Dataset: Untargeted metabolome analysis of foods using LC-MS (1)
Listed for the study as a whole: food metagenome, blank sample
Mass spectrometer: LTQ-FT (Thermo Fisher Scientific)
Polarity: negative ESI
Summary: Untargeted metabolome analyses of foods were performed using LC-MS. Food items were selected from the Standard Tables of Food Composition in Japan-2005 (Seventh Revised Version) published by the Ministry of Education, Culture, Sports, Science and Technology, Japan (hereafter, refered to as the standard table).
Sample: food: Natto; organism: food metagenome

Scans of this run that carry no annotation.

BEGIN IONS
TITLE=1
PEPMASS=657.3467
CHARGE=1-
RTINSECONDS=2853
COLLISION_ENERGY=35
241.180 4
298.267 3
313.175 8
314.173 4
343.191 4
353.343 3
358.315 4
371.285 8
379.329 6
397.303 7
415.229 10
482.285 3
486.294 3
510.373 5
526.265 14
595.373 8
612.827 17
613.511 100
626.407 2
633.776 6
638.583 10
639.369 32
END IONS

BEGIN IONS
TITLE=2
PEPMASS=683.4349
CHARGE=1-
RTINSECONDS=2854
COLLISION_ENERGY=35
197.120 5
228.224 11
241.141 100
341.650 7
342.364 28
354.251 18
398.247 4
440.528 5
441.487 6
454.337 9
471.383 5
551.315 5
552.437 9
554.307 5
567.455 9
568.408 11
583.372 8
591.343 4
621.500 8
633.350 75
638.363 13
639.448 22
653.310 6
659.445 6
662.616 5
664.564 37
665.443 60
674.098 5
END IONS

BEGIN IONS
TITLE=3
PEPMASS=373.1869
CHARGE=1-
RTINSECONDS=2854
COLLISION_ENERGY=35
106.989 3
112.950 100
118.970 97
124.978 19
130.992 50
143.054 70
148.962 24
160.997 59
178.916 61
186.098 3
193.140 82
211.040 12
222.899 4
241.159 3
242.287 3
285.330 8
287.050 2
311.273 5
313.299 2
328.312 13
329.301 6
330.255 3
339.277 4
342.320 21
343.307 8
345.235 3
354.658 5
355.328 9
END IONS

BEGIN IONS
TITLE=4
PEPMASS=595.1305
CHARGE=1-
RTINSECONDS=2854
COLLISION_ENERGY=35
172.974 2
197.042 5
223.030 3
265.162 4
327.167 11
353.077 3
371.146 100
372.190 2
389.172 10
397.156 23
551.275 3
552.326 3
576.714 2
577.314 14
578.431 4
586.419 2
END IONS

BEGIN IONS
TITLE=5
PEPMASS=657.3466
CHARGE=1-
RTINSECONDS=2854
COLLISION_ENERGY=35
241.073 3
298.220 3
313.127 7
314.268 3
343.292 5
358.302 4
371.206 6
379.264 5
397.295 6
415.324 12
482.359 3
510.471 5
526.375 11
595.449 9
613.369 100
626.408 2
638.544 9
639.371 31
END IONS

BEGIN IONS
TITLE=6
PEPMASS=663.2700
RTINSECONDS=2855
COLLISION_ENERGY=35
319.190 2
335.229 4
527.304 2
545.513 4
569.463 10
587.311 82
609.927 2
613.325 4
618.326 8
619.215 5
631.315 100
632.151 2
633.270 4
639.601 10
644.297 4
645.334 13
653.628 2
END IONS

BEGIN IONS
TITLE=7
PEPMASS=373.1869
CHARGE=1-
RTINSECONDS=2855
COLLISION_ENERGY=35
112.983 100
118.893 91
130.912 40
143.029 70
149.063 26
160.950 34
178.970 52
193.091 82
244.307 3
255.271 2
265.288 5
285.136 4
295.321 2
311.204 4
328.285 5
329.223 3
342.269 9
343.229 6
354.245 5
355.294 8
END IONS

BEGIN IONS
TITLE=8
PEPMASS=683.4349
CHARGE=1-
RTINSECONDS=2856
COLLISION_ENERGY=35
197.050 8
228.178 16
241.087 92
242.302 13
323.259 4
342.419 38
354.318 5
358.208 4
441.393 10
471.368 3
551.519 6
552.391 9
554.476 4
567.256 6
567.944 7
568.700 5
573.592 4
583.490 12
602.321 3
621.644 10
633.340 100
638.305 9
639.550 17
653.349 4
661.988 3
664.468 24
665.417 60
666.499 7
END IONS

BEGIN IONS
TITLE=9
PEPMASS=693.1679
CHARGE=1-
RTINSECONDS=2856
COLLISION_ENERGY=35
269.140 100
389.225 3
491.489 3
528.516 2
544.201 3
554.697 2
561.286 2
563.515 2
576.424 15
577.398 39
578.372 9
592.906 5
630.418 9
631.382 6
642.757 3
647.706 5
648.471 44
649.469 10
656.384 4
657.346 3
658.385 2
662.347 6
663.530 5
669.326 3
670.769 3
674.336 47
675.324 13
683.514 6
END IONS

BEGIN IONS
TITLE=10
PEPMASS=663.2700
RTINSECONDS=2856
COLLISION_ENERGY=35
319.273 2
335.274 6
545.401 4
569.422 7
587.443 77
609.601 6
613.323 6
618.536 11
619.375 4
631.293 100
632.395 2
639.525 8
644.532 7
645.349 12
END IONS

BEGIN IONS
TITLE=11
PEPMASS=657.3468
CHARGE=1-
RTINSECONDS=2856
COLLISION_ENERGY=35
241.154 3
298.269 2
313.181 6
314.327 3
343.274 5
358.242 4
371.331 6
379.314 6
397.285 7
415.354 10
482.295 3
486.419 3
510.469 5
526.274 13
528.379 3
595.382 6
612.591 8
613.501 100
626.421 2
633.705 2
638.421 5
639.386 33
END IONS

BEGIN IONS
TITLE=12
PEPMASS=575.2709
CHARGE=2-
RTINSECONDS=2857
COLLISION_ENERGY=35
261.114 10
312.346 4
374.165 3
388.384 5
409.029 3
428.746 3
431.328 3
446.340 7
455.579 3
460.378 8
461.116 3
467.342 5
473.244 4
486.405 5
494.384 6
512.351 4
513.455 5
530.338 20
531.526 11
532.400 3
544.458 80
545.419 20
552.327 100
556.305 66
557.329 48
565.663 9
566.468 4
807.235 3
END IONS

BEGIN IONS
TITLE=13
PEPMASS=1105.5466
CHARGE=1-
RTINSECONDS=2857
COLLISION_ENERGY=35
473.422 8
541.454 4
569.360 4
587.484 12
605.544 18
631.468 8
673.675 3
687.414 7
701.315 4
719.577 14
763.500 35
767.529 9
835.429 3
849.528 10
863.688 3
881.475 13
899.621 5
907.361 3
925.554 100
943.423 13
1043.043 3
1043.705 4
1060.679 4
1061.537 6
1073.736 3
1082.883 4
1086.463 15
1087.330 20
END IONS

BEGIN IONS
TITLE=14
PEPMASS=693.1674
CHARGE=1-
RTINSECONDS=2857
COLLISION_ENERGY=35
269.136 100
323.223 3
423.091 3
576.541 6
577.429 9
578.479 3
592.867 5
630.346 3
631.347 3
648.415 8
649.460 7
662.656 3
674.385 13
675.460 7
END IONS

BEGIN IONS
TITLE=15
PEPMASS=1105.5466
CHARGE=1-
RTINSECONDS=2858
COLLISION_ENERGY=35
453.336 5
473.519 12
587.515 11
588.517 7
605.483 14
606.514 7
631.501 8
632.446 4
673.555 4
719.480 11
720.439 9
737.347 5
763.448 38
764.449 15
767.513 12
835.557 6
849.474 11
881.490 9
899.429 11
900.436 4
925.520 100
926.508 53
943.526 11
944.482 8
1043.534 7
1044.600 7
1087.743 19
1088.610 12
END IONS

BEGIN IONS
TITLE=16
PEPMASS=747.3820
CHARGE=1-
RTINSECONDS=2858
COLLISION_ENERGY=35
373.342 100
547.351 3
618.297 2
632.252 2
685.501 3
702.445 8
703.410 11
711.530 2
716.396 6
717.429 33
728.507 19
729.475 33
END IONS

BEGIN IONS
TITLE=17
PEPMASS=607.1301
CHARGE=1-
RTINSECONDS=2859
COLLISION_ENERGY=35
193.031 9
197.062 16
215.091 3
217.200 5
223.050 2
233.057 2
261.100 9
265.170 7
309.043 3
349.029 3
369.007 4
371.180 3
409.079 23
413.096 38
431.195 4
438.876 3
502.975 6
547.066 100
563.405 2
588.410 7
589.362 5
END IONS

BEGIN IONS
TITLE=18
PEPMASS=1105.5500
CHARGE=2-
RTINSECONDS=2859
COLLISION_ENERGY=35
453.591 3
471.259 4
473.439 8
541.423 2
585.505 3
587.544 7
605.420 22
631.515 11
673.544 2
687.468 6
701.393 7
719.531 16
737.506 6
763.485 38
767.487 15
809.469 2
835.594 2
849.577 13
881.472 11
899.636 5
907.479 2
925.501 100
943.472 13
1043.427 6
1057.497 2
1086.561 7
1087.483 11
1868.363 2
END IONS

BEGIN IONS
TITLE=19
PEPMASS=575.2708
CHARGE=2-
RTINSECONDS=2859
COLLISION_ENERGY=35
261.206 2
544.484 14
545.410 5
552.334 100
556.314 9
557.325 5
943.576 4
END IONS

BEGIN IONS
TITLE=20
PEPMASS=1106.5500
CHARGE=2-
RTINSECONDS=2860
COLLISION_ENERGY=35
473.463 5
587.403 11
588.443 10
605.389 27
606.434 7
631.530 11
632.521 6
673.467 4
687.487 5
719.464 17
720.589 7
737.629 4
763.459 31
764.418 17
767.426 15
768.463 5
849.541 9
881.400 12
882.666 8
899.565 8
900.661 4
925.520 100
926.525 69
943.498 14
944.586 9
1043.633 12
1087.495 18
1088.396 13
END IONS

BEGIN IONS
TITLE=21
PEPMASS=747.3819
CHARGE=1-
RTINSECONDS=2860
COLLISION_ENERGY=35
373.254 100
547.163 3
666.570 4
685.320 3
702.419 3
703.365 6
716.768 4
717.562 27
728.489 7
729.532 28
730.524 3
END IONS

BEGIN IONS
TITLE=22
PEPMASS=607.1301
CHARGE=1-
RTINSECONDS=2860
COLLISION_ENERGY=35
182.080 2
193.085 9
197.006 15
202.117 2
215.021 3
217.052 8
223.138 2
261.147 11
265.135 8
305.114 3
309.000 3
349.133 4
364.965 2
369.036 3
371.134 3
409.059 22
412.960 38
431.057 5
439.137 4
503.018 7
546.990 100
562.288 2
588.310 6
589.363 4
END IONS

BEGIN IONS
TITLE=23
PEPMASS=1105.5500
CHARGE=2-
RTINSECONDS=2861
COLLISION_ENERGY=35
453.409 3
455.409 3
473.477 10
541.582 3
543.429 2
569.165 3
587.402 10
605.482 21
631.339 9
673.516 3
687.388 7
701.667 2
719.507 13
737.603 3
763.516 28
767.533 6
835.594 2
849.581 7
881.532 6
899.576 5
925.563 100
943.522 8
1043.508 8
1061.584 3
1086.448 4
1087.439 13
1999.259 52
END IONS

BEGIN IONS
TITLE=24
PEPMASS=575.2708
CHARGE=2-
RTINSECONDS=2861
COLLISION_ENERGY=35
544.445 5
545.406 3
552.341 100
556.419 4
557.395 2
943.653 4
END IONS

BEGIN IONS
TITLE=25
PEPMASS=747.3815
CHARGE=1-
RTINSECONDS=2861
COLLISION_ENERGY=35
373.290 100
703.439 3
717.605 15
728.839 2
729.454 15
END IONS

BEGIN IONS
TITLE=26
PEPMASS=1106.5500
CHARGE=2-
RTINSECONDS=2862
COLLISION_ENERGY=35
473.436 6
474.166 2
587.487 8
588.541 3
605.455 10
606.527 4
631.491 6
632.635 3
719.626 6
720.498 4
737.579 2
763.480 21
764.527 12
767.537 3
849.598 5
863.521 2
881.560 6
882.607 4
900.645 4
925.470 66
926.470 32
943.482 4
944.552 4
1043.370 5
1044.407 2
1087.480 7
1088.541 4
1931.589 100
END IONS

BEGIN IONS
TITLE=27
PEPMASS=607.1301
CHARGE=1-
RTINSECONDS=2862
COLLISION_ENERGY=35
193.084 7
197.108 14
214.995 4
217.101 5
223.136 6
261.188 11
265.185 7
305.020 4
309.121 3
349.129 2
353.075 3
369.034 3
371.164 3
383.112 5
408.981 22
413.046 41
431.207 3
439.019 5
503.150 5
546.988 100
562.272 3
563.436 2
588.334 8
589.436 5
END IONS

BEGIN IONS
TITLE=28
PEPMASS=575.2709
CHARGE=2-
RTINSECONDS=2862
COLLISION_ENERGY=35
552.357 100
943.525 3
END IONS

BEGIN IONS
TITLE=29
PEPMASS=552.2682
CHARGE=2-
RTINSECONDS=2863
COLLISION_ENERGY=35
471.284 67
471.938 21
508.540 2
521.410 3
534.105 2
811.477 11
812.484 4
925.504 5
926.444 2
943.526 100
944.536 50
END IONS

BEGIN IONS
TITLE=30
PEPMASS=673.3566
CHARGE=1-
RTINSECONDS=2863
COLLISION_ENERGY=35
298.225 2
445.384 7
525.290 41
542.352 3
543.329 3
655.349 100
END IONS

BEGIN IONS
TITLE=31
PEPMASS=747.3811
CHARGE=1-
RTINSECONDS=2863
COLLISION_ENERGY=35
373.318 71
487.150 5
524.382 3
547.341 3
614.476 2
616.351 9
617.422 4
618.516 3
647.585 3
666.213 3
684.357 3
685.480 3
686.431 3
702.842 3
703.532 16
704.490 26
711.452 2
715.300 7
716.401 2
717.475 100
718.572 53
729.459 80
730.439 60
738.498 2
END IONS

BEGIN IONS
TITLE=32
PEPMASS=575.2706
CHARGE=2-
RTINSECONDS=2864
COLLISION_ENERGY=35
552.360 100
943.598 3
END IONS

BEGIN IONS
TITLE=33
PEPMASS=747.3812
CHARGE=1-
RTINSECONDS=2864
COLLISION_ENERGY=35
373.309 100
616.474 2
617.592 3
666.260 2
703.605 9
704.617 9
715.609 2
717.493 37
718.467 22
729.454 33
730.362 31
731.063 2
END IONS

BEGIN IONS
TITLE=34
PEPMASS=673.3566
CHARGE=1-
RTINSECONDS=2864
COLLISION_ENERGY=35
445.359 7
525.280 40
542.292 4
543.404 3
655.342 100
END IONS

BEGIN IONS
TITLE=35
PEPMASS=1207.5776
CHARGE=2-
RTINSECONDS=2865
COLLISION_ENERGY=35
1043.496 10
1105.558 100
1106.543 16
1147.491 15
1148.583 4
1189.557 2
1267.553 26
1268.641 6
1309.553 91
1310.724 14
1938.881 3
END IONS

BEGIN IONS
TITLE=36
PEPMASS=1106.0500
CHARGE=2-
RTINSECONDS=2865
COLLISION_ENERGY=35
471.492 4
473.544 14
541.534 4
587.502 11
588.412 5
605.453 21
631.431 8
687.403 4
701.300 3
719.463 24
720.504 5
737.385 4
763.401 29
764.443 7
767.418 12
835.758 3
849.665 6
881.424 16
882.734 4
899.602 10
907.541 3
925.479 100
926.554 28
943.436 14
1043.520 9
1061.674 5
1087.471 9
1088.244 3
END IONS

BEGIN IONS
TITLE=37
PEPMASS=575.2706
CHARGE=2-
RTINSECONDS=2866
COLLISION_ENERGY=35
552.361 100
943.505 3
END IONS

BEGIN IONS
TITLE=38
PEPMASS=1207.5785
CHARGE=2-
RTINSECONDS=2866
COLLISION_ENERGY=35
1043.513 10
1105.555 100
1106.529 14
1147.533 16
1148.655 5
1267.638 26
1268.614 6
1309.571 90
1310.676 13
END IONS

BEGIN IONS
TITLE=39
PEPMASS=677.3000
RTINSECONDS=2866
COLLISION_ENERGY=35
528.095 2
589.408 2
624.460 57
632.428 9
633.390 74
646.618 6
647.549 8
654.313 100
655.150 3
658.416 35
659.402 22
667.752 5
668.503 3
END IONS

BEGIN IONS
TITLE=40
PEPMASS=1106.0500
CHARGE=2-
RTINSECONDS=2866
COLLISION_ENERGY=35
473.332 11
587.368 8
605.518 18
606.540 3
631.535 7
687.579 4
719.401 13
720.418 7
749.481 3
763.474 27
764.575 9
767.461 11
768.723 3
849.551 5
863.580 3
881.476 9
882.342 3
899.490 6
900.494 4
907.319 4
925.468 100
926.563 29
943.601 8
1043.504 5
1061.689 3
1087.570 10
1088.574 5
1951.384 4
END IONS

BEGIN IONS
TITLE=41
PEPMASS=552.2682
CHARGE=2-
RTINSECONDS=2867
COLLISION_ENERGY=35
471.325 72
471.941 16
508.417 3
811.558 12
812.604 5
925.590 6
943.493 100
944.636 36
END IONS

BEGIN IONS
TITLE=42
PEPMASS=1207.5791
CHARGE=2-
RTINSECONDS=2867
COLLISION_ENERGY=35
1043.532 10
1105.578 100
1106.603 14
1147.492 16
1148.535 4
1267.569 30
1268.657 8
1309.541 88
1310.565 11
END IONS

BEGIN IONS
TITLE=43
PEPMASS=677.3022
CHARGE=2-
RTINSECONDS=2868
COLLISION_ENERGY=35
624.430 60
632.410 6
633.366 59
646.462 2
647.392 4
654.242 100
658.331 19
659.425 12
1249.553 8
1309.590 37
END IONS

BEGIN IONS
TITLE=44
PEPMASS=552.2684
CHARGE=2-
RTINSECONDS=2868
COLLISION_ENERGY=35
471.466 69
508.441 2
811.511 10
812.579 3
925.549 4
943.507 100
944.622 35
END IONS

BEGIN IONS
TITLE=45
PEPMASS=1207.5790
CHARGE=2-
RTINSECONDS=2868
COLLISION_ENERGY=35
675.425 2
775.257 2
837.348 2
1042.341 3
1043.691 9
1045.574 2
1105.534 100
1106.685 6
1147.586 26
1162.855 3
1164.069 2
1188.438 11
1189.454 12
1267.136 13
1267.764 30
1307.479 6
1308.812 12
1309.564 75
1947.841 2
1974.196 10
1996.048 49
END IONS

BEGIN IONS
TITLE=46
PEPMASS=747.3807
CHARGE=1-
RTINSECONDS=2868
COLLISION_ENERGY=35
373.279 100
374.280 5
524.006 4
536.429 3
590.473 5
601.439 3
616.446 6
617.366 3
618.556 5
626.319 2
632.394 5
642.281 4
660.505 3
666.423 3
674.719 3
684.076 4
686.437 4
703.524 16
704.494 31
712.471 3
713.490 3
714.639 2
717.444 86
718.515 37
729.489 88
730.391 79
732.801 2
738.634 5
END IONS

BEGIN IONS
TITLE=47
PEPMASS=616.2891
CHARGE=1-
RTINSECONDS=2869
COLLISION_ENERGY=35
172.047 3
195.196 11
203.103 9
225.103 3
239.111 19
243.102 4
260.105 2
283.167 11
345.294 2
358.231 3
389.234 20
412.253 2
416.257 3
443.373 11
460.252 17
469.279 3
487.322 100
488.326 4
499.295 2
515.380 3
559.396 10
572.355 23
585.341 3
597.299 7
598.380 7
END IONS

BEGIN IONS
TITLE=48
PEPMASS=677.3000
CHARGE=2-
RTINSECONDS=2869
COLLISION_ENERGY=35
624.322 54
632.453 4
633.399 56
646.549 3
647.415 3
654.215 100
658.374 16
659.447 11
1249.547 5
1309.650 30
END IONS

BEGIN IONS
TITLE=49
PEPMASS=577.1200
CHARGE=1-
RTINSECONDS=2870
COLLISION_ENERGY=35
261.163 3
295.183 2
383.023 9
409.053 2
517.083 24
546.508 5
553.368 100
558.332 3
559.343 3
END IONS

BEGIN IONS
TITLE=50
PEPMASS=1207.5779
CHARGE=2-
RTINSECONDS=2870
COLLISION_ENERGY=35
768.583 5
820.474 7
827.563 4
942.601 3
966.668 4
970.322 4
985.658 9
1010.444 5
1043.457 22
1044.611 4
1105.568 100
1106.729 3
1132.605 11
1144.868 3
1145.603 9
1146.251 4
1147.531 31
1162.363 3
1165.981 7
1170.643 3
1188.585 14
1189.224 8
1189.851 17
1190.483 4
1267.561 53
1307.668 3
1309.604 96
1935.241 34
END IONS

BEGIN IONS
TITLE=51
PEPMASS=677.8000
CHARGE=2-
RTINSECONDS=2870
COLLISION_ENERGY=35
624.530 60
633.470 69
654.353 100
659.384 5
1249.678 3
1309.540 33
1310.624 11
END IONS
